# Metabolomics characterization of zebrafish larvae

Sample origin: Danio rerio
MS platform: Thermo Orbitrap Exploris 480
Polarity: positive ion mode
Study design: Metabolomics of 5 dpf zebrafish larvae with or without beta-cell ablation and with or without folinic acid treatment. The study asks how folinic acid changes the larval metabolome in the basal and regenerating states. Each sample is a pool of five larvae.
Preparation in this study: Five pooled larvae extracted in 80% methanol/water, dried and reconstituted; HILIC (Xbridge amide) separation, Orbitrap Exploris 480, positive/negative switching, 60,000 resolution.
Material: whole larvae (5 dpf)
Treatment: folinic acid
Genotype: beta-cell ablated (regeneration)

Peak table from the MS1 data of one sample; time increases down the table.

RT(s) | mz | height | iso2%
136 | 403.134 | 2.1e5 | -
136 | 237.112 | 1.9e5 | -
136 | 236.128 | 1.8e5 | -
136 | 265.180 | 1.7e5 | -
136 | 622.406 | 1.7e5 | -
136 | 300.217 | 1.7e5 | -
136 | 297.206 | 1.6e5 | -
136 | 640.442 | 1.6e5 | -
136 | 255.196 | 1.5e5 | -
136 | 310.210 | 1.4e5 | -
136 | 304.175 | 1.3e5 | -
136 | 239.201 | 1.3e5 | -
136 | 484.399 | 1.3e5 | -
136 | 137.587 | 1.2e5 | -
136 | 343.169 | 1.1e5 | -
136 | 309.170 | 1.1e5 | -
136 | 299.222 | 1.0e5 | -
136 | 578.372 | 9.6e4 | -
136 | 476.189 | 9.6e4 | -
136 | 449.349 | 9.3e4 | -
136 | 370.259 | 8.8e4 | -
136 | 567.368 | 8.6e4 | -
136 | 323.258 | 8.3e4 | -
136 | 203.107 | 8.2e4 | -
137 | 427.353 | 2.3e5 | -
137 | 316.248 | 1.5e5 | -
137 | 159.117 | 1.4e5 | -
137 | 452.322 | 1.4e5 | -
137 | 178.086 | 1.3e5 | -
137 | 415.321 | 1.2e5 | -
137 | 532.331 | 1.1e5 | -
137 | 473.266 | 1.1e5 | -
137 | 341.196 | 1.1e5 | -
137 | 750.536 | 9.5e4 | -
137 | 344.207 | 9.3e4 | -
137 | 558.135 | 9.2e4 | -
137 | 314.232 | 8.9e4 | -
137 | 571.270 | 8.3e4 | -
138 | 307.190 | 2.2e5 | -
138 | 274.084 | 1.9e5 | -
138 | 232.170 | 1.4e5 | -
138 | 321.242 | 1.2e5 | -
138 | 297.243 | 4.6e5 | -
138 | 390.195 | 3.1e5 | -
138 | 256.154 | 1.8e5 | -
138 | 323.185 | 1.7e5 | -
138 | 265.216 | 1.4e5 | -
138 | 399.251 | 1.3e5 | -
138 | 301.216 | 1.2e5 | -
138 | 223.112 | 1.2e5 | -
138 | 360.238 | 1.1e5 | -
138 | 283.108 | 9.7e4 | -
138 | 161.096 | 9.1e4 | -
138 | 369.183 | 9.1e4 | -
138 | 313.274 | 8.1e4 | -
139 | 415.212 | 7.4e5 | -
139 | 295.190 | 5.6e5 | -
139 | 250.180 | 5.4e5 | -
139 | 344.243 | 5.1e5 | -
139 | 294.206 | 5.1e5 | -
139 | 432.237 | 5.1e5 | -
139 | 277.180 | 4.3e5 | -
139 | 302.150 | 3.9e5 | -
139 | 97.835 | 3.9e5 | -
139 | 389.112 | 3.7e5 | -
139 | 267.159 | 3.7e5 | -
139 | 239.082 | 3.5e5 | -
139 | 313.201 | 3.4e5 | -
139 | 345.185 | 2.9e5 | -
139 | 311.222 | 2.9e5 | -
139 | 277.216 | 2.7e5 | -
139 | 288.217 | 2.7e5 | -
139 | 249.185 | 2.6e5 | -
139 | 269.175 | 2.6e5 | -
139 | 253.144 | 2.5e5 | -
139 | 187.126 | 2.5e5 | -
139 | 258.170 | 2.4e5 | -
139 | 237.185 | 2.2e5 | -
139 | 222.103 | 2.2e5 | -
139 | 315.080 | 1.9e5 | -
139 | 293.211 | 1.9e5 | -
139 | 193.101 | 1.8e5 | -
139 | 317.026 | 1.8e5 | -
139 | 299.185 | 1.8e5 | -
139 | 257.057 | 1.8e5 | -
139 | 294.137 | 1.7e5 | -
139 | 852.518 | 1.6e5 | -
139 | 366.249 | 1.6e5 | -
139 | 270.170 | 1.6e5 | -
139 | 241.180 | 1.5e5 | -
139 | 232.136 | 1.4e5 | -
139 | 326.232 | 1.4e5 | -
139 | 201.033 | 1.3e5 | -
139 | 326.205 | 1.3e5 | -
139 | 357.049 | 1.3e5 | -
139 | 223.169 | 1.3e5 | -
139 | 314.196 | 1.3e5 | -
139 | 251.128 | 1.2e5 | -
139 | 265.143 | 1.2e5 | -
139 | 298.201 | 1.0e5 | -
139 | 308.207 | 1.0e5 | -
139 | 263.201 | 9.3e4 | -
140 | 270.243 | 7.9e5 | -
140 | 775.652 | 6.5e5 | -
140 | 339.253 | 4.6e5 | -
140 | 256.227 | 3.8e5 | -
140 | 774.649 | 3.7e5 | -
140 | 271.190 | 3.3e5 | -
140 | 334.053 | 3.2e5 | -
140 | 291.195 | 2.9e5 | -
140 | 316.111 | 2.5e5 | -
140 | 279.159 | 2.2e5 | -
140 | 300.180 | 2.1e5 | -
140 | 331.130 | 2.0e5 | -
140 | 165.078 | 1.7e5 | -
140 | 286.201 | 1.6e5 | -
140 | 244.154 | 1.5e5 | -
140 | 332.279 | 1.5e5 | -
140 | 773.646 | 1.5e5 | -
140 | 282.243 | 1.4e5 | -
140 | 258.206 | 1.4e5 | -
140 | 179.107 | 1.3e5 | -
140 | 330.181 | 1.3e5 | -
140 | 182.081 | 1.2e5 | -
140 | 286.238 | 1.2e5 | -
140 | 403.233 | 1.2e5 | -
140 | 225.185 | 1.1e5 | -
140 | 256.064 | 1.1e5 | -
140 | 715.371 | 1.1e5 | -
140 | 330.191 | 1.1e5 | -
140 | 315.253 | 1.1e5 | -
140 | 253.216 | 1.0e5 | -
140 | 323.222 | 1.0e5 | -
140 | 382.244 | 9.5e4 | -
140 | 178.035 | 9.4e4 | -
140 | 247.169 | 9.2e4 | -
140 | 355.129 | 9.1e4 | -
140 | 349.200 | 8.3e4 | -
140 | 358.259 | 8.2e4 | -
140 | 294.227 | 7.1e5 | -
140 | 271.101 | 5.7e5 | -
140 | 426.306 | 3.9e5 | -
140 | 253.180 | 3.7e5 | -
140 | 277.201 | 3.3e5 | -
140 | 510.249 | 2.9e5 | -
140 | 310.238 | 2.8e5 | -
140 | 158.154 | 2.5e5 | -
140 | 432.253 | 2.5e5 | -
140 | 738.506 | 2.4e5 | -
140 | 251.164 | 2.1e5 | -
140 | 759.629 | 2.0e5 | -
140 | 370.122 | 2.0e5 | -
140 | 235.169 | 1.9e5 | -
140 | 292.227 | 1.8e5 | -
140 | 212.118 | 1.7e5 | -
140 | 327.217 | 1.7e5 | -
140 | 297.170 | 1.7e5 | -
140 | 308.222 | 1.3e5 | -
140 | 803.676 | 1.3e5 | -
140 | 758.626 | 1.2e5 | -
140 | 299.258 | 1.2e5 | -
140 | 195.102 | 1.0e5 | -
140 | 321.206 | 1.0e5 | -
140 | 325.237 | 9.8e4 | -
140 | 353.269 | 8.6e4 | -
141 | 255.159 | 5.0e5 | -
141 | 211.169 | 4.9e5 | -
141 | 278.248 | 4.8e5 | -
141 | 583.602 | 4.8e5 | -
141 | 332.235 | 3.6e5 | 28
141 | 272.186 | 3.1e5 | -
141 | 292.121 | 3.1e5 | -
141 | 175.148 | 2.6e5 | -
141 | 582.599 | 2.5e5 | -
141 | 804.679 | 2.3e5 | -
141 | 322.078 | 2.2e5 | -
141 | 97.947 | 2.2e5 | -
141 | 327.134 | 2.0e5 | -
141 | 271.154 | 1.8e5 | -
141 | 193.122 | 1.7e5 | -
141 | 123.080 | 1.7e5 | -
141 | 237.149 | 1.7e5 | -
141 | 244.191 | 1.6e5 | -
141 | 167.107 | 1.6e5 | -
141 | 203.179 | 1.4e5 | -
141 | 251.237 | 1.4e5 | -
141 | 285.080 | 1.3e5 | -
141 | 254.212 | 1.3e5 | -
141 | 316.176 | 1.2e5 | -
141 | 248.059 | 1.2e5 | -
141 | 221.190 | 1.2e5 | -
141 | 284.186 | 1.1e5 | -
141 | 233.226 | 1.0e5 | -
141 | 460.194 | 1.0e5 | -
141 | 235.133 | 1.0e5 | -
141 | 177.127 | 1.0e5 | -
141 | 368.316 | 9.7e4 | -
141 | 346.187 | 9.7e4 | -
141 | 695.504 | 9.6e4 | -
141 | 581.595 | 9.5e4 | -
